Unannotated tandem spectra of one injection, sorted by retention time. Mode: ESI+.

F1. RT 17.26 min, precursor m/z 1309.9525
```text
1) 524.3614 = 999
2) 786.5871 = 675
3) 1309.9524 = 397
4) 787.5909 = 389
5) 525.3638 = 357
6) 104.1000 = 263
7) 808.5971 = 208
8) 788.6163 = 146
9) 184.0715 = 112
10) 824.5436 = 108
11) 785.6298 = 84
12) 546.3602 = 83
13) 562.3047 = 79
14) 603.5273 = 76
15) 809.5886 = 70
16) 1305.7965 = 70
17) 749.4971 = 56
18) 826.5491 = 54
```

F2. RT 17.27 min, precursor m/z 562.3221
```text
1) 104.1056 = 999
2) 503.2426 = 701
3) 496.3365 = 459
4) 538.7678 = 427
5) 336.1401 = 387
6) 465.9398 = 346
7) 333.0994 = 306
8) 451.1397 = 306
9) 501.2674 = 306
10) 508.2475 = 306
11) 499.1155 = 298
12) 456.7946 = 290
13) 499.8987 = 266
14) 403.2245 = 258
15) 446.2382 = 258
16) 307.8500 = 234
17) 326.0664 = 226
18) 379.2408 = 226
```

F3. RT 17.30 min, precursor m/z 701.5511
```text
1) 701.5540 = 999
2) 104.1027 = 126
3) 184.0696 = 121
4) 163.0120 = 58
5) 486.7308 = 55
6) 105.1033 = 53
7) 355.0174 = 51
8) 599.8258 = 47
9) 629.3514 = 47
10) 344.0029 = 46
11) 488.2917 = 45
12) 514.6986 = 45
13) 342.1874 = 43
14) 412.1088 = 43
15) 431.8690 = 43
16) 104.0454 = 42
17) 125.0053 = 42
18) 638.2668 = 42
```

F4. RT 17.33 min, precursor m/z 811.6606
```text
1) 811.6496 = 999
2) 184.0722 = 326
3) 675.8187 = 82
4) 794.6558 = 82
5) 86.1003 = 70
6) 471.2846 = 70
7) 502.3283 = 66
8) 679.1431 = 64
9) 284.7527 = 61
10) 583.8687 = 61
11) 263.2511 = 57
12) 808.7053 = 55
13) 125.9959 = 54
14) 807.8306 = 54
15) 808.9346 = 54
16) 124.9927 = 52
17) 507.3703 = 52
18) 525.3478 = 50
```

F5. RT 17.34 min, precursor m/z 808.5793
```text
1) 808.5731 = 999
2) 124.9949 = 323
3) 184.0772 = 221
4) 749.5092 = 174
5) 786.5876 = 104
6) 750.5294 = 103
7) 502.3203 = 80
8) 151.1501 = 79
9) 275.9528 = 79
10) 146.9707 = 74
11) 740.0661 = 70
12) 104.1105 = 68
13) 283.1122 = 67
14) 263.2388 = 65
15) 391.2081 = 61
16) 95.0843 = 55
17) 594.9938 = 52
18) 386.7086 = 49
```

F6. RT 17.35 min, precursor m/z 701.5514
```text
1) 701.5471 = 999
2) 184.1039 = 62
3) 124.9998 = 58
4) 209.1733 = 55
5) 643.4106 = 55
6) 637.6957 = 53
7) 564.3244 = 52
8) 686.5372 = 52
9) 185.0950 = 51
10) 624.1490 = 50
11) 679.2643 = 47
12) 683.5410 = 47
13) 638.1609 = 46
14) 640.9030 = 46
15) 699.8536 = 46
16) 685.5211 = 45
17) 410.3511 = 42
18) 652.9956 = 41
```

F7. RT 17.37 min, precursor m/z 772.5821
```text
1) 518.8779 = 999
2) 569.0984 = 999
3) 691.8992 = 975
4) 443.2437 = 928
5) 517.1240 = 856
6) 578.3474 = 856
7) 681.4915 = 809
8) 694.9758 = 809
9) 631.4972 = 761
10) 521.1743 = 713
11) 422.2365 = 690
12) 759.5327 = 690
13) 711.4528 = 642
14) 741.4798 = 571
15) 746.8373 = 571
16) 685.0539 = 547
17) 331.0576 = 500
18) 545.9793 = 452
```

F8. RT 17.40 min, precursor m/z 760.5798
```text
1) 760.5714 = 999
2) 758.5888 = 297
3) 124.9952 = 225
4) 354.9375 = 119
5) 341.3037 = 114
6) 372.2245 = 111
7) 602.9653 = 104
8) 456.3047 = 101
9) 351.1453 = 99
10) 361.8769 = 99
11) 724.2213 = 99
12) 742.0964 = 94
13) 401.1979 = 92
14) 669.9684 = 89
15) 717.2244 = 89
16) 184.0661 = 87
17) 675.3738 = 87
18) 718.8750 = 87
```

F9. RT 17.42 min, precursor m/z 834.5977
```text
1) 834.5981 = 999
2) 807.4001 = 490
3) 126.0086 = 390
4) 706.6253 = 381
5) 352.0421 = 372
6) 366.9940 = 363
7) 277.9499 = 345
8) 291.0129 = 345
9) 757.3238 = 345
10) 265.9792 = 309
11) 504.3104 = 309
12) 678.1842 = 309
13) 634.9812 = 300
14) 773.8096 = 291
15) 812.7725 = 291
16) 109.1011 = 281
17) 460.1042 = 272
18) 619.2593 = 272
```

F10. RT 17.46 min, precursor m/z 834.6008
```text
1) 808.5593 = 999
2) 265.2426 = 979
3) 700.3630 = 920
4) 184.0945 = 783
5) 562.8026 = 783
6) 746.6525 = 725
7) 664.0322 = 705
8) 537.5004 = 646
9) 377.2196 = 627
10) 764.2062 = 627
11) 696.3561 = 607
12) 514.1425 = 588
13) 701.4541 = 568
14) 658.9059 = 548
15) 571.0177 = 529
16) 819.3639 = 529
17) 175.9651 = 470
18) 301.0952 = 470
```

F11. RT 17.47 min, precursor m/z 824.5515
```text
1) 824.5422 = 999
2) 104.1333 = 306
3) 696.6909 = 257
4) 520.3508 = 246
5) 747.2103 = 224
6) 423.3073 = 218
7) 429.2066 = 218
8) 765.5333 = 207
9) 650.7578 = 202
10) 570.2951 = 197
11) 525.3628 = 180
12) 789.3427 = 175
13) 322.1117 = 147
14) 721.0585 = 147
15) 463.3876 = 142
16) 771.1280 = 142
17) 691.9323 = 136
18) 603.5220 = 131
```

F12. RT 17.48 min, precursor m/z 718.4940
```text
1) 718.4962 = 999
2) 124.9930 = 32
3) 662.3282 = 30
4) 184.0761 = 29
5) 424.9522 = 28
6) 674.7778 = 27
7) 489.1851 = 26
8) 104.1025 = 25
9) 603.2949 = 24
10) 96.9146 = 23
11) 279.9597 = 21
12) 715.6334 = 21
13) 424.0888 = 20
14) 70.0483 = 19
15) 222.2356 = 19
16) 506.3327 = 19
17) 607.9365 = 19
18) 627.3508 = 19
```

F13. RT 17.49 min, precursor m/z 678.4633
```text
1) 678.4602 = 999
2) 124.9959 = 66
3) 184.0712 = 54
4) 617.8122 = 34
5) 429.1182 = 33
6) 548.3375 = 30
7) 104.1116 = 30
8) 612.9912 = 28
9) 287.0716 = 27
10) 493.1006 = 27
11) 676.4399 = 26
12) 465.2905 = 25
13) 644.6620 = 25
14) 498.1452 = 24
15) 567.1768 = 23
16) 596.7795 = 23
17) 586.2723 = 23
18) 594.0833 = 23
```

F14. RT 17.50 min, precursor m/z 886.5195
```text
1) 283.9836 = 999
2) 809.5588 = 446
3) 854.4634 = 417
4) 591.2120 = 398
5) 325.9959 = 369
6) 870.5257 = 359
7) 775.9113 = 349
8) 833.7686 = 330
9) 421.2869 = 320
10) 759.4041 = 320
11) 307.2688 = 310
12) 797.4330 = 310
13) 284.9986 = 301
14) 627.5241 = 301
15) 605.5394 = 291
16) 742.5555 = 291
17) 871.4836 = 291
18) 808.3941 = 281
```

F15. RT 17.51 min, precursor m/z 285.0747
```text
1) 285.0755 = 999
2) 118.0669 = 67
3) 259.0752 = 43
4) 98.9799 = 37
5) 117.0401 = 29
6) 228.0849 = 29
7) 268.2603 = 27
8) 116.0405 = 25
9) 104.0413 = 24
10) 135.9721 = 23
11) 194.0870 = 23
12) 260.0480 = 23
13) 138.0052 = 21
14) 117.9110 = 17
15) 259.2698 = 17
16) 124.9242 = 14
17) 258.2982 = 11
18) 128.1099 = 11
```

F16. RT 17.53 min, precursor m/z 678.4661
```text
1) 678.4644 = 999
2) 124.9989 = 65
3) 676.4476 = 63
4) 401.1376 = 35
5) 86.0944 = 34
6) 465.2690 = 34
7) 486.2608 = 33
8) 525.3403 = 33
9) 95.0811 = 30
10) 522.1235 = 29
11) 544.6186 = 28
12) 539.7955 = 27
13) 606.8752 = 27
14) 471.3054 = 26
15) 546.9723 = 26
16) 562.1345 = 26
17) 330.0824 = 25
18) 645.4337 = 25
```

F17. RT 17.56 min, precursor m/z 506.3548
```text
1) 506.3480 = 999
2) 308.1360 = 401
3) 393.8755 = 370
4) 323.9737 = 346
5) 351.2513 = 338
6) 283.1908 = 330
7) 404.0042 = 307
8) 374.2239 = 299
9) 323.1407 = 283
10) 390.8680 = 283
11) 408.2418 = 283
12) 459.3904 = 283
13) 119.1016 = 275
14) 443.9788 = 275
15) 461.3681 = 252
16) 414.0956 = 244
17) 504.4899 = 228
18) 389.9156 = 220
```

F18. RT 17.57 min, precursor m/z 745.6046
```text
1) 184.0763 = 999
2) 124.9977 = 964
3) 743.5797 = 697
4) 700.4240 = 639
5) 520.2936 = 615
6) 475.7189 = 558
7) 86.0943 = 523
8) 556.1073 = 523
9) 725.7855 = 488
10) 390.1442 = 476
11) 477.0449 = 465
12) 627.1096 = 441
13) 694.4033 = 430
14) 327.8693 = 395
15) 471.0022 = 395
16) 603.5378 = 395
17) 682.2192 = 395
18) 695.1331 = 395
```

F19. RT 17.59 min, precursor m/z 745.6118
```text
1) 124.9958 = 999
2) 743.5164 = 426
3) 353.9163 = 262
4) 385.3382 = 235
5) 613.4023 = 235
6) 415.0628 = 224
7) 573.3943 = 224
8) 632.9676 = 218
9) 306.9236 = 207
10) 417.0841 = 207
11) 556.7857 = 207
12) 612.9698 = 207
13) 359.8698 = 202
14) 433.8138 = 202
15) 493.8859 = 202
16) 524.3710 = 202
17) 624.6580 = 202
18) 509.6611 = 197
```

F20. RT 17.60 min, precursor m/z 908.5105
```text
1) 305.9808 = 999
2) 893.5690 = 724
3) 394.0168 = 540
4) 765.8954 = 520
5) 314.1534 = 438
6) 266.9815 = 408
7) 876.4488 = 367
8) 283.9826 = 357
9) 406.1082 = 357
10) 352.1153 = 336
11) 808.6075 = 336
12) 365.0551 = 316
13) 389.9630 = 316
14) 304.0786 = 306
15) 787.5731 = 306
16) 804.2884 = 285
17) 126.0506 = 275
18) 308.0086 = 245
```

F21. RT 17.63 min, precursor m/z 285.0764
```text
1) 285.0777 = 999
2) 125.0063 = 69
3) 117.0537 = 55
4) 119.0667 = 53
5) 257.0696 = 52
6) 147.0705 = 43
7) 255.0602 = 35
8) 112.0050 = 34
9) 154.0335 = 32
10) 259.0680 = 29
11) 258.0696 = 28
12) 105.0406 = 27
13) 257.1633 = 27
14) 143.0553 = 26
15) 122.9926 = 21
16) 107.0742 = 17
17) 158.9450 = 13
18) 127.0016 = 9
```

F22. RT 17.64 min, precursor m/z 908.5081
```text
1) 305.9961 = 999
2) 102.0853 = 885
3) 809.5776 = 647
4) 284.0008 = 545
5) 264.2780 = 511
6) 397.1064 = 500
7) 524.0101 = 500
8) 439.8606 = 477
9) 310.0234 = 465
10) 603.5060 = 465
11) 146.9806 = 443
12) 624.5574 = 443
13) 306.9929 = 420
14) 430.1232 = 409
15) 502.3592 = 409
16) 469.2504 = 397
17) 837.7079 = 397
18) 810.7959 = 363
```

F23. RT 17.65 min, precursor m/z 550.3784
```text
1) 550.3867 = 999
2) 104.1003 = 429
3) 532.3550 = 288
4) 414.3000 = 243
5) 105.1011 = 165
6) 357.9353 = 159
7) 535.4815 = 147
8) 497.3080 = 141
9) 124.9994 = 135
10) 319.8372 = 135
11) 279.2281 = 132
12) 293.1766 = 129
13) 377.2480 = 126
14) 447.2267 = 126
15) 396.1768 = 114
16) 507.0533 = 114
17) 334.2630 = 111
18) 371.2230 = 111
```

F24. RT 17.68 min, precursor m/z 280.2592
```text
1) 263.2346 = 999
2) 105.0628 = 797
3) 107.0833 = 777
4) 119.0820 = 767
5) 109.0886 = 636
6) 95.0822 = 555
7) 149.0210 = 514
8) 128.0970 = 464
9) 126.9707 = 434
10) 114.0919 = 424
11) 264.2242 = 424
12) 265.2386 = 424
13) 123.1062 = 383
14) 92.9387 = 313
15) 110.1155 = 272
16) 125.1502 = 272
17) 96.0942 = 252
18) 108.0724 = 232
```

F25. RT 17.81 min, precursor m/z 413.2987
```text
1) 413.3033 = 999
2) 105.0695 = 372
3) 351.2079 = 221
4) 109.0960 = 154
5) 175.2067 = 128
6) 405.2499 = 125
7) 353.8283 = 122
8) 367.2789 = 116
9) 373.9024 = 110
10) 409.3564 = 110
11) 293.8725 = 107
12) 319.2001 = 107
13) 352.8406 = 107
14) 321.2279 = 105
15) 113.0255 = 99
16) 277.2953 = 99
17) 323.2199 = 90
18) 106.0827 = 81
```

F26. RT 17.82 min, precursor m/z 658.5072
```text
1) 459.2617 = 999
2) 658.5024 = 454
3) 460.2776 = 252
4) 641.4632 = 156
5) 134.0795 = 108
6) 438.0450 = 102
7) 393.8280 = 100
8) 359.1374 = 94
9) 353.2127 = 90
10) 372.2207 = 88
11) 568.0331 = 86
12) 594.1050 = 86
13) 471.3539 = 84
14) 644.2224 = 84
15) 309.1815 = 82
16) 424.3283 = 82
17) 599.3600 = 80
18) 486.3154 = 78
```

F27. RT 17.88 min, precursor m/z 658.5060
```text
1) 459.2736 = 999
2) 658.5134 = 437
3) 460.2754 = 187
4) 574.9711 = 109
5) 415.2780 = 81
6) 371.2145 = 79
7) 126.0029 = 75
8) 392.9801 = 70
9) 133.0816 = 67
10) 373.2190 = 67
11) 397.9738 = 65
12) 552.9591 = 65
13) 273.2268 = 64
14) 409.8320 = 62
15) 578.8985 = 59
16) 614.1803 = 59
17) 641.4808 = 59
18) 300.1037 = 58
```

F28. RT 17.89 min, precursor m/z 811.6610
```text
1) 811.6548 = 999
2) 184.0752 = 509
3) 125.0001 = 305
4) 369.0723 = 103
5) 655.8992 = 83
6) 748.3234 = 83
7) 105.1203 = 71
8) 469.5277 = 71
9) 676.2913 = 66
10) 532.4559 = 58
11) 673.9500 = 56
12) 98.9812 = 55
13) 699.2711 = 55
14) 578.1211 = 53
15) 505.3167 = 49
16) 315.1787 = 46
17) 798.6035 = 46
18) 610.5793 = 44
```

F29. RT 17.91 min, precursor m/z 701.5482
```text
1) 701.5483 = 999
2) 503.3037 = 392
3) 184.0712 = 176
4) 124.9986 = 126
5) 98.9811 = 107
6) 683.5347 = 101
7) 644.3765 = 61
8) 650.2940 = 55
9) 685.5268 = 53
10) 112.8907 = 50
11) 309.1941 = 49
12) 345.9955 = 48
13) 479.8698 = 47
14) 361.1901 = 45
15) 389.2122 = 45
16) 93.0676 = 44
17) 492.5320 = 44
18) 596.9887 = 44
```

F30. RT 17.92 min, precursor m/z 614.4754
```text
1) 415.2531 = 999
2) 614.4755 = 372
3) 371.2235 = 189
4) 416.2429 = 179
5) 327.2025 = 158
6) 353.2088 = 158
7) 597.4579 = 100
8) 416.0807 = 90
9) 309.1902 = 81
10) 344.8954 = 58
11) 374.0480 = 58
12) 100.0183 = 56
13) 89.0513 = 54
14) 91.0455 = 54
15) 398.2551 = 54
16) 575.3799 = 53
17) 317.0541 = 50
18) 358.0751 = 49
```

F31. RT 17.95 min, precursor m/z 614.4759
```text
1) 415.2503 = 999
2) 416.2604 = 296
3) 337.2691 = 97
4) 391.2588 = 95
5) 338.2682 = 93
6) 563.7231 = 88
7) 89.0534 = 84
8) 115.0654 = 82
9) 489.0679 = 82
10) 299.8791 = 80
11) 446.8765 = 75
12) 310.1801 = 73
13) 390.0389 = 73
14) 125.1243 = 71
15) 365.9234 = 71
16) 577.7439 = 71
17) 541.3667 = 69
18) 597.4353 = 69
```

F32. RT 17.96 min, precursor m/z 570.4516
```text
1) 371.2228 = 999
2) 570.4446 = 289
3) 372.2211 = 262
4) 283.1687 = 103
5) 327.1857 = 98
6) 133.0782 = 68
7) 525.3739 = 63
8) 437.3383 = 59
9) 509.8477 = 58
10) 313.2753 = 55
11) 401.2709 = 55
12) 370.1871 = 54
13) 353.2144 = 52
14) 362.9154 = 52
15) 270.9643 = 51
16) 319.2329 = 50
17) 328.2526 = 50
18) 415.2321 = 48
```

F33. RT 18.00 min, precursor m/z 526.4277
```text
1) 327.1992 = 999
2) 339.2851 = 170
3) 328.2090 = 159
4) 497.8400 = 91
5) 506.3608 = 89
6) 374.2323 = 81
7) 119.0823 = 79
8) 524.3610 = 79
9) 346.0024 = 77
10) 309.1982 = 75
11) 377.2159 = 75
12) 412.2615 = 75
13) 494.2346 = 74
14) 502.3156 = 72
15) 526.4211 = 72
16) 425.3044 = 66
17) 297.1195 = 64
18) 484.2521 = 62
```

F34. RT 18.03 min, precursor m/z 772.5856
```text
1) 772.5839 = 999
2) 638.7060 = 148
3) 281.1837 = 145
4) 184.0625 = 141
5) 369.3742 = 141
6) 359.1136 = 123
7) 756.4587 = 123
8) 631.7988 = 109
9) 512.6949 = 98
10) 539.8395 = 94
11) 711.4357 = 94
12) 153.1813 = 87
13) 546.2453 = 87
14) 712.6404 = 87
15) 768.6929 = 87
16) 712.4742 = 83
17) 340.2653 = 76
18) 658.2504 = 76
```

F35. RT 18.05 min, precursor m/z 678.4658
```text
1) 678.4701 = 999
2) 125.0005 = 89
3) 184.0776 = 53
4) 377.2668 = 52
5) 109.0987 = 30
6) 450.3275 = 27
7) 524.9736 = 26
8) 354.8822 = 26
9) 329.1091 = 24
10) 464.3499 = 24
11) 459.3891 = 23
12) 566.9594 = 23
13) 324.1232 = 22
14) 149.0150 = 22
15) 487.2673 = 22
16) 611.4216 = 22
17) 104.1109 = 21
18) 102.0454 = 20
```

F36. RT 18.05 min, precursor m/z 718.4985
```text
1) 718.4965 = 999
2) 124.9953 = 79
3) 407.4635 = 29
4) 184.0732 = 28
5) 416.9606 = 26
6) 442.9504 = 25
7) 291.0128 = 24
8) 663.1569 = 24
9) 418.6830 = 23
10) 679.5297 = 23
11) 352.7821 = 22
12) 627.9564 = 22
13) 410.9280 = 19
14) 491.1473 = 19
15) 266.9790 = 19
16) 643.2242 = 19
17) 559.8953 = 18
18) 629.0991 = 18
```

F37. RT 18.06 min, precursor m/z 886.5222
```text
1) 336.0786 = 999
2) 563.3387 = 903
3) 518.2394 = 807
4) 638.4859 = 749
5) 702.7738 = 749
6) 612.9369 = 711
7) 729.3815 = 711
8) 859.3915 = 711
9) 284.0074 = 692
10) 733.4718 = 653
11) 298.0170 = 634
12) 524.2004 = 634
13) 786.5873 = 634
14) 408.1007 = 615
15) 534.0188 = 615
16) 872.4969 = 615
17) 592.2769 = 577
18) 728.3672 = 577
```

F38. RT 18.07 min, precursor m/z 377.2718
```text
1) 125.9038 = 999
2) 264.1383 = 836
3) 311.9142 = 815
4) 358.1905 = 694
5) 272.9740 = 612
6) 316.0552 = 571
7) 335.1552 = 571
8) 283.1185 = 510
9) 328.1970 = 490
10) 149.0858 = 367
11) 147.0616 = 184
```

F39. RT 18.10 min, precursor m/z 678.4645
```text
1) 678.4615 = 999
2) 124.9990 = 75
3) 676.4506 = 49
4) 104.0983 = 44
5) 625.9669 = 37
6) 661.4220 = 37
7) 98.9798 = 35
8) 109.0973 = 34
9) 524.7568 = 33
10) 543.9293 = 33
11) 375.1234 = 32
12) 335.1525 = 31
13) 341.3027 = 31
14) 396.1691 = 31
15) 467.2829 = 29
16) 558.0884 = 29
17) 557.7766 = 28
18) 631.8126 = 27
```

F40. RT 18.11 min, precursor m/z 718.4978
```text
1) 718.4938 = 999
2) 125.0021 = 104
3) 104.1051 = 78
4) 184.0677 = 43
5) 376.1472 = 39
6) 132.9534 = 39
7) 429.8454 = 38
8) 654.0171 = 38
9) 350.7461 = 37
10) 496.8167 = 37
11) 242.1010 = 36
12) 141.0117 = 35
13) 377.2879 = 35
14) 400.1996 = 35
15) 280.1124 = 30
16) 309.1628 = 30
17) 462.9421 = 29
18) 457.0613 = 27
```

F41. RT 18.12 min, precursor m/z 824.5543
```text
1) 768.5911 = 999
2) 640.2199 = 978
3) 619.0283 = 934
4) 809.7057 = 934
5) 578.5275 = 869
6) 786.5927 = 847
7) 366.2976 = 825
8) 785.6503 = 782
9) 595.8482 = 760
10) 612.5718 = 739
11) 268.0027 = 717
12) 389.9762 = 695
13) 462.1731 = 695
14) 522.1810 = 695
15) 809.3272 = 673
16) 767.4285 = 586
17) 701.5421 = 543
18) 497.2114 = 522
```

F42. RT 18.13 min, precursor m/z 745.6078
```text
1) 745.6111 = 999
2) 743.5645 = 271
3) 614.1239 = 108
4) 124.9947 = 106
5) 99.0321 = 104
6) 547.3258 = 100
7) 184.2163 = 96
8) 303.1935 = 94
9) 693.2565 = 94
10) 742.5712 = 92
11) 357.1333 = 86
12) 359.1191 = 80
13) 184.0542 = 77
14) 457.2578 = 73
15) 377.3661 = 69
16) 397.2962 = 69
17) 737.1265 = 69
18) 244.0404 = 67
```

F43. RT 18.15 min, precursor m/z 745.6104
```text
1) 745.6109 = 999
2) 119.0678 = 237
3) 743.5713 = 228
4) 729.5418 = 88
5) 553.9478 = 75
6) 268.1317 = 72
7) 726.8879 = 71
8) 184.0789 = 68
9) 315.2744 = 65
10) 352.9222 = 65
11) 710.4011 = 59
12) 657.3005 = 56
13) 125.0193 = 54
14) 625.2173 = 54
15) 584.5087 = 53
16) 328.2107 = 51
17) 684.9653 = 51
18) 743.3051 = 51
```

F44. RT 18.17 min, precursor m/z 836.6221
```text
1) 709.6872 = 999
2) 582.2202 = 977
3) 124.9926 = 888
4) 544.1738 = 866
5) 359.3498 = 821
6) 823.8376 = 821
7) 287.0643 = 777
8) 578.3058 = 755
9) 616.8899 = 755
10) 757.1926 = 733
11) 312.0002 = 710
12) 564.2573 = 689
13) 661.1918 = 689
14) 819.5726 = 689
15) 258.0017 = 666
16) 321.0176 = 666
17) 708.5140 = 666
18) 778.0571 = 666
```

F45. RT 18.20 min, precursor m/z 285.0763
```text
1) 285.0760 = 999
2) 258.0744 = 72
3) 154.0354 = 55
4) 125.0069 = 49
5) 113.0069 = 39
6) 118.0624 = 36
7) 257.0898 = 36
8) 117.0640 = 31
9) 90.0440 = 30
10) 119.0645 = 24
11) 258.1786 = 23
12) 139.0069 = 22
13) 282.7220 = 15
14) 93.1115 = 9
15) 283.2532 = 7
```

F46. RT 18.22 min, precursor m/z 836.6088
```text
1) 836.5963 = 999
2) 433.3153 = 586
3) 524.0275 = 573
4) 802.4091 = 559
5) 564.2604 = 546
6) 654.6105 = 533
7) 687.0551 = 519
8) 415.4136 = 480
9) 635.1397 = 453
10) 791.3364 = 413
11) 808.5857 = 413
12) 541.7692 = 400
13) 390.2546 = 373
14) 816.2233 = 346
15) 585.4876 = 333
16) 802.6301 = 333
17) 511.2348 = 320
18) 787.5169 = 320
```

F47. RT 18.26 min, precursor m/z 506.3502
```text
1) 403.3964 = 999
2) 458.2385 = 816
3) 276.1891 = 749
4) 379.2829 = 666
5) 504.4842 = 666
6) 119.0848 = 649
7) 368.3170 = 649
8) 462.1559 = 583
9) 317.1642 = 566
10) 385.2981 = 533
11) 365.3024 = 466
12) 461.2538 = 466
13) 272.7233 = 450
14) 340.7877 = 433
15) 328.1514 = 400
16) 396.1163 = 383
17) 340.1957 = 366
18) 383.1356 = 366
```

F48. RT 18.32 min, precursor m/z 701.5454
```text
1) 701.5503 = 999
2) 493.3146 = 210
3) 104.1147 = 142
4) 503.3097 = 139
5) 590.7931 = 111
6) 277.0632 = 102
7) 374.2063 = 99
8) 641.3847 = 94
9) 354.0492 = 92
10) 546.8983 = 90
11) 560.7957 = 90
12) 483.9412 = 87
13) 605.0583 = 85
14) 98.9835 = 83
15) 124.9918 = 80
16) 664.1370 = 80
17) 699.5283 = 80
18) 291.0955 = 78
```

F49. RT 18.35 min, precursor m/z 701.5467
```text
1) 701.5466 = 999
2) 503.3242 = 215
3) 124.9955 = 211
4) 682.5463 = 140
5) 491.3702 = 135
6) 504.3002 = 135
7) 532.7016 = 122
8) 447.0479 = 118
9) 699.5314 = 115
10) 651.7113 = 108
11) 365.1868 = 105
12) 684.5447 = 100
13) 488.2486 = 91
14) 678.9966 = 88
15) 423.3051 = 86
16) 601.3871 = 83
17) 528.2100 = 78
18) 640.4451 = 78
```

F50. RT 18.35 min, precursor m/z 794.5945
```text
1) 786.5764 = 999
2) 787.5804 = 700
3) 691.9847 = 423
4) 125.0023 = 328
5) 602.5955 = 321
6) 101.8808 = 292
7) 706.7051 = 284
8) 105.0623 = 270
9) 107.0813 = 270
10) 121.0984 = 270
11) 759.4681 = 270
12) 283.9906 = 262
13) 502.3304 = 262
14) 778.5743 = 262
15) 351.1756 = 255
16) 656.6982 = 255
17) 771.5584 = 255
18) 349.3019 = 248
```

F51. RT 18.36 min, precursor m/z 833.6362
```text
1) 283.9916 = 999
2) 184.0711 = 458
3) 336.9880 = 458
4) 288.9906 = 448
5) 651.5325 = 430
6) 742.0671 = 430
7) 288.0877 = 383
8) 815.3456 = 373
9) 104.0990 = 364
10) 287.0830 = 364
11) 614.5156 = 364
12) 517.3750 = 336
13) 789.7106 = 336
14) 400.2713 = 318
15) 472.0516 = 318
16) 650.5580 = 308
17) 355.1985 = 299
18) 740.4588 = 299
```

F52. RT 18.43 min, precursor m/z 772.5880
```text
1) 124.9920 = 999
2) 770.0755 = 767
3) 395.3192 = 629
4) 184.1165 = 602
5) 449.3209 = 602
6) 726.4565 = 547
7) 340.0816 = 506
8) 754.3668 = 479
9) 285.0807 = 424
10) 492.3430 = 424
11) 714.4995 = 424
12) 756.4810 = 424
13) 302.0367 = 397
14) 751.0813 = 397
15) 148.0083 = 383
16) 740.4608 = 370
17) 597.2787 = 329
18) 737.3391 = 329
```

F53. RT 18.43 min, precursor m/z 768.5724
```text
1) 768.5717 = 999
2) 573.1639 = 94
3) 609.8556 = 91
4) 743.5620 = 89
5) 766.5634 = 89
6) 439.3414 = 84
7) 722.0376 = 82
8) 284.0004 = 80
9) 407.8111 = 80
10) 574.9208 = 75
11) 713.5362 = 75
12) 528.3566 = 70
13) 695.4540 = 70
14) 516.9361 = 68
15) 566.0757 = 68
16) 708.5137 = 66
17) 728.3207 = 66
18) 368.0317 = 63
```

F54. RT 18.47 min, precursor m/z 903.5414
```text
1) 871.5146 = 999
2) 808.5826 = 563
3) 870.5096 = 525
4) 283.9850 = 474
5) 888.5398 = 360
6) 889.5214 = 360
7) 305.9658 = 329
8) 303.9868 = 322
9) 662.9279 = 322
10) 265.1451 = 310
11) 865.4171 = 291
12) 786.6005 = 285
13) 866.4979 = 266
14) 265.9967 = 259
15) 340.0164 = 259
16) 458.1717 = 259
17) 284.9864 = 253
18) 869.5016 = 253
```

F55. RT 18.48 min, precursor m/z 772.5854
```text
1) 772.5797 = 999
2) 465.8624 = 180
3) 395.3014 = 155
4) 124.9993 = 142
5) 184.1078 = 133
6) 418.2729 = 133
7) 650.7519 = 133
8) 98.9778 = 114
9) 333.2057 = 111
10) 609.0671 = 111
11) 298.0207 = 107
12) 363.1869 = 107
13) 603.1387 = 107
14) 711.4485 = 107
15) 668.5592 = 104
16) 343.1152 = 101
17) 427.1944 = 101
18) 633.5403 = 101
```

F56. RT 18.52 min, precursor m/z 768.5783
```text
1) 768.5820 = 999
2) 766.5716 = 128
3) 314.0121 = 99
4) 479.8895 = 99
5) 447.0648 = 97
6) 626.4957 = 95
7) 745.0771 = 95
8) 440.8623 = 92
9) 562.9636 = 92
10) 724.9324 = 90
11) 729.2726 = 83
12) 467.3199 = 80
13) 679.4411 = 73
14) 279.0936 = 71
15) 506.3321 = 71
16) 670.9498 = 66
17) 441.0255 = 62
18) 355.0820 = 59
```

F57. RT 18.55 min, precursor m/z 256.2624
```text
1) 256.2621 = 999
2) 102.0840 = 103
3) 133.0861 = 25
4) 100.0732 = 17
5) 116.1024 = 16
6) 96.9673 = 12
7) 96.0438 = 10
8) 101.8670 = 5
```

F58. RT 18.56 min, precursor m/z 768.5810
```text
1) 768.5873 = 999
2) 695.0916 = 165
3) 308.2883 = 146
4) 657.2393 = 143
5) 746.0296 = 143
6) 269.2164 = 140
7) 628.5116 = 140
8) 184.0732 = 130
9) 637.0419 = 127
10) 287.0717 = 120
11) 305.9646 = 117
12) 446.2022 = 117
13) 104.1102 = 111
14) 401.1998 = 105
15) 306.0559 = 101
16) 755.3815 = 98
17) 684.0339 = 95
18) 183.1554 = 92
```

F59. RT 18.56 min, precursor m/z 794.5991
```text
1) 794.6019 = 999
2) 786.5773 = 603
3) 625.5220 = 326
4) 107.0759 = 277
5) 675.8354 = 252
6) 750.5836 = 247
7) 603.5980 = 223
8) 98.9769 = 213
9) 655.5868 = 213
10) 569.3628 = 208
11) 419.0698 = 198
12) 335.1192 = 193
13) 590.3389 = 193
14) 787.6255 = 193
15) 764.5106 = 163
16) 513.2479 = 153
17) 587.1696 = 153
18) 785.3549 = 148
```

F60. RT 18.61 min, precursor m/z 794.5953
```text
1) 786.5670 = 999
2) 720.0965 = 536
3) 787.5926 = 536
4) 426.6719 = 438
5) 780.5959 = 430
6) 655.5869 = 422
7) 778.3591 = 374
8) 379.0179 = 333
9) 184.0970 = 309
10) 782.2047 = 309
11) 782.5245 = 300
12) 785.6281 = 300
13) 722.5651 = 292
14) 423.1233 = 276
15) 443.0823 = 276
16) 737.4595 = 276
17) 495.4018 = 260
18) 496.4246 = 252
```

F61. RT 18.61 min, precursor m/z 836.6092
```text
1) 799.6501 = 999
2) 104.0922 = 899
3) 363.9945 = 899
4) 319.2538 = 819
5) 438.2219 = 799
6) 529.4825 = 799
7) 304.0976 = 759
8) 556.1575 = 759
9) 654.6179 = 759
10) 284.0147 = 739
11) 808.5565 = 739
12) 538.5059 = 719
13) 572.3391 = 719
14) 284.9962 = 699
15) 612.7687 = 699
16) 564.2004 = 639
17) 562.2464 = 579
18) 228.0426 = 559
```

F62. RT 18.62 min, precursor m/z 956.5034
```text
1) 503.3308 = 999
2) 808.5703 = 943
3) 506.3589 = 919
4) 502.3238 = 840
5) 355.9710 = 650
6) 504.3302 = 619
7) 507.3564 = 491
8) 625.5235 = 460
9) 396.7602 = 452
10) 284.0023 = 436
11) 552.4562 = 396
12) 448.2644 = 380
13) 104.0998 = 357
14) 387.9931 = 357
15) 306.1004 = 341
16) 443.2333 = 341
17) 486.9293 = 341
18) 635.4083 = 309
```

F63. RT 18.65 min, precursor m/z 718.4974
```text
1) 718.4960 = 999
2) 124.9962 = 122
3) 104.1092 = 60
4) 184.0842 = 29
5) 632.3048 = 28
6) 672.9646 = 23
7) 295.0276 = 23
8) 607.2014 = 22
9) 345.9774 = 22
10) 655.3987 = 21
11) 714.9912 = 21
12) 98.9804 = 21
13) 295.2400 = 21
14) 282.2776 = 20
15) 716.6921 = 20
16) 300.2743 = 19
17) 546.2933 = 19
18) 524.5647 = 18
```

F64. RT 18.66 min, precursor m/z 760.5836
```text
1) 760.5916 = 999
2) 124.9953 = 98
3) 758.5479 = 89
4) 384.9320 = 70
5) 285.2163 = 68
6) 757.5991 = 61
7) 309.2413 = 56
8) 354.1950 = 56
9) 463.3224 = 53
10) 513.4183 = 53
11) 683.0469 = 53
12) 741.5546 = 53
13) 324.9114 = 52
14) 343.1199 = 52
15) 507.3459 = 51
16) 572.9261 = 47
17) 593.1375 = 46
18) 104.0972 = 44
```

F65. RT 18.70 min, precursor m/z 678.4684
```text
1) 678.4629 = 999
2) 124.9944 = 39
3) 184.0640 = 32
4) 109.0973 = 31
5) 632.8384 = 28
6) 104.1120 = 27
7) 267.9854 = 26
8) 613.0391 = 24
9) 328.1858 = 24
10) 582.9683 = 23
11) 359.1074 = 20
12) 302.1169 = 19
13) 434.0058 = 19
14) 86.0770 = 18
15) 643.1318 = 18
16) 659.4373 = 18
17) 664.4211 = 18
18) 295.0138 = 18
```

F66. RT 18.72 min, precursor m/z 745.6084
```text
1) 745.5982 = 999
2) 184.0703 = 289
3) 742.5420 = 112
4) 124.9992 = 106
5) 104.1030 = 74
6) 744.1005 = 68
7) 97.0564 = 66
8) 547.3210 = 66
9) 503.2574 = 60
10) 390.0566 = 58
11) 408.8030 = 58
12) 403.2488 = 57
13) 279.2292 = 56
14) 684.4803 = 54
15) 398.3189 = 50
16) 313.7253 = 49
17) 305.1813 = 48
18) 620.0602 = 44
```

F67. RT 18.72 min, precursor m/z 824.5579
```text
1) 824.5460 = 999
2) 104.1062 = 364
3) 507.3317 = 259
4) 647.5933 = 235
5) 766.4988 = 208
6) 382.2245 = 196
7) 146.9760 = 192
8) 264.2662 = 176
9) 753.3702 = 176
10) 408.3289 = 172
11) 374.3590 = 157
12) 467.1293 = 157
13) 531.3598 = 149
14) 291.2143 = 141
15) 461.2520 = 137
16) 807.5405 = 133
17) 808.6354 = 133
18) 568.1586 = 121
```

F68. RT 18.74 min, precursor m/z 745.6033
```text
1) 745.5938 = 999
2) 743.5632 = 104
3) 742.4926 = 90
4) 104.1019 = 79
5) 124.9910 = 74
6) 547.3264 = 57
7) 283.1571 = 46
8) 729.4963 = 46
9) 184.0795 = 45
10) 367.9451 = 40
11) 361.1204 = 38
12) 424.9719 = 36
13) 377.1995 = 35
14) 478.3079 = 35
15) 699.5153 = 35
16) 363.2810 = 32
17) 574.0467 = 32
18) 684.3674 = 32
```

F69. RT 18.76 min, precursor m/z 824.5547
```text
1) 824.5594 = 999
2) 555.7582 = 656
3) 766.4686 = 588
4) 767.4600 = 548
5) 765.5027 = 529
6) 363.9945 = 509
7) 124.9902 = 411
8) 506.3279 = 392
9) 567.8278 = 392
10) 764.5187 = 353
11) 768.6995 = 353
12) 809.6655 = 343
13) 502.3264 = 333
14) 606.3211 = 323
15) 104.1018 = 304
16) 771.4525 = 284
17) 536.9557 = 274
18) 264.2723 = 264
```

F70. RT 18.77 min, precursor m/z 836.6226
```text
1) 739.5837 = 999
2) 268.9877 = 979
3) 502.5167 = 877
4) 107.0868 = 755
5) 311.0343 = 755
6) 486.3293 = 693
7) 577.2579 = 551
8) 715.5035 = 530
9) 821.7609 = 510
10) 822.7297 = 510
11) 786.4058 = 489
12) 823.5192 = 489
13) 696.5961 = 469
14) 753.6542 = 469
15) 668.2126 = 387
16) 520.1832 = 367
17) 821.4331 = 347
18) 832.6133 = 347
```

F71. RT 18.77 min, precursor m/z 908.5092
```text
1) 305.9784 = 999
2) 284.0034 = 942
3) 306.9740 = 637
4) 306.1667 = 427
5) 114.1129 = 411
6) 366.1285 = 411
7) 104.1105 = 346
8) 579.2484 = 346
9) 875.5585 = 346
10) 307.9689 = 314
11) 507.4178 = 314
12) 674.5749 = 314
13) 471.1584 = 306
14) 627.5280 = 298
15) 520.4631 = 282
16) 266.9865 = 274
17) 282.0257 = 274
18) 302.0239 = 274
```

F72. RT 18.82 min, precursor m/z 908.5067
```text
1) 305.9770 = 999
2) 266.9901 = 581
3) 307.9793 = 432
4) 333.1884 = 369
5) 283.9918 = 326
6) 677.9375 = 319
7) 292.0273 = 283
8) 584.6074 = 262
9) 398.9828 = 248
10) 526.2410 = 248
11) 893.6489 = 248
12) 796.7177 = 241
13) 104.0976 = 227
14) 471.1734 = 227
15) 265.9803 = 220
16) 808.5562 = 220
17) 506.1075 = 205
18) 550.3619 = 198
```

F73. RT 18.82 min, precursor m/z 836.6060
```text
1) 303.0233 = 999
2) 683.5113 = 939
3) 333.1309 = 839
4) 758.4440 = 819
5) 124.9921 = 799
6) 417.9585 = 739
7) 125.0447 = 719
8) 740.4833 = 719
9) 495.0451 = 599
10) 502.3130 = 599
11) 546.2614 = 599
12) 809.5953 = 599
13) 432.2442 = 559
14) 633.5341 = 559
15) 655.6354 = 559
16) 506.3241 = 539
17) 474.7339 = 500
18) 614.6042 = 500
```

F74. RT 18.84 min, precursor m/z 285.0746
```text
1) 285.0782 = 999
2) 125.0093 = 144
3) 117.0488 = 93
4) 257.0720 = 76
5) 129.0022 = 61
6) 242.0543 = 51
7) 155.0382 = 50
8) 99.9945 = 48
9) 144.0629 = 48
10) 119.0806 = 41
11) 104.0528 = 39
12) 162.9972 = 31
13) 154.0317 = 30
14) 282.9802 = 30
15) 115.0464 = 22
16) 125.0804 = 22
17) 255.9795 = 10
```

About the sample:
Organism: Homo sapiens
MS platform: micrOTOF-Q II
Study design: Hospitalized patients with moderate or severe COVID-19 were enrolled in a randomized trial of chloroquine plus placebo versus chloroquine plus colchicine. Blood samples were profiled by LC-MS metabolomics to describe the clinical profile and systemic inflammation.
Preparation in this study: Venous blood extracted with acetonitrile-methanol (1:1); reverse phase C18 LC, electrospray positive mode on a micrOTOF-Q II.
Method: reverse phase C18, ESI positive, micrOTOF-Q II
Clinical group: COVID-19 (SARS-CoV-2), hospitalized
Extract: acetonitrile-methanol (1:1)
Material: blood
Dataset: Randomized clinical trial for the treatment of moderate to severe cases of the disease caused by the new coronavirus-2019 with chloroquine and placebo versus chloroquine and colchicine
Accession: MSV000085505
